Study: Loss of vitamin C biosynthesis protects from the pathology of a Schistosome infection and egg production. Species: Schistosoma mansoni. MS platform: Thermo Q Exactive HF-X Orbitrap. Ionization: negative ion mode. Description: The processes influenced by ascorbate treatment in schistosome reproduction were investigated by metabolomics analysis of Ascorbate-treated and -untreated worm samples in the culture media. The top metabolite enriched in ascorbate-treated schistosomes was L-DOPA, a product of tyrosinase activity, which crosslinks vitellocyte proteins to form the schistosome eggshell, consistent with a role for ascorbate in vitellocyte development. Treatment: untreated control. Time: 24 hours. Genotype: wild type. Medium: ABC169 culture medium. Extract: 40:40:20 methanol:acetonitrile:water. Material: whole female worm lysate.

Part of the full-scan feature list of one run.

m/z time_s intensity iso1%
101.024 563 2.2e6 -
319.044 563 2.7e5 -
425.081 564 6.6e5 19
298.932 564 1.3e5 -
255.310 564 1.2e5 -
77.040 564 1.0e5 -
103.004 565 9.4e5 -
255.237 565 2.6e5 -
164.979 566 5.5e5 -
129.092 566 1.4e5 -
360.141 566 1.1e5 -
132.923 566 1.0e5 -
282.958 566 9.6e4 -
101.061 568 2.0e6 -
166.054 568 5.6e5 -
368.059 568 1.5e5 -
576.209 568 1.1e5 53
133.018 569 3.5e5 -
155.065 569 9.7e4 -
165.059 570 4.5e5 -
71.014 570 3.0e5 -
302.065 571 1.6e5 -
252.973 571 1.2e5 -
89.040 571 1.0e5 -
314.965 572 1.5e6 -
313.969 572 4.0e5 -
275.022 572 3.4e5 -
374.157 572 1.4e5 -
236.988 573 3.2e6 5
235.992 573 7.1e5 -
109.041 573 3.3e5 -
72.993 573 2.0e5 -
237.988 573 1.7e5 -
119.011 573 1.2e5 -
78.959 574 2.1e6 -
172.958 574 1.1e6 -
106.041 574 1.0e6 -
237.091 574 9.5e5 -
83.025 574 5.4e5 -
232.925 574 3.5e5 -
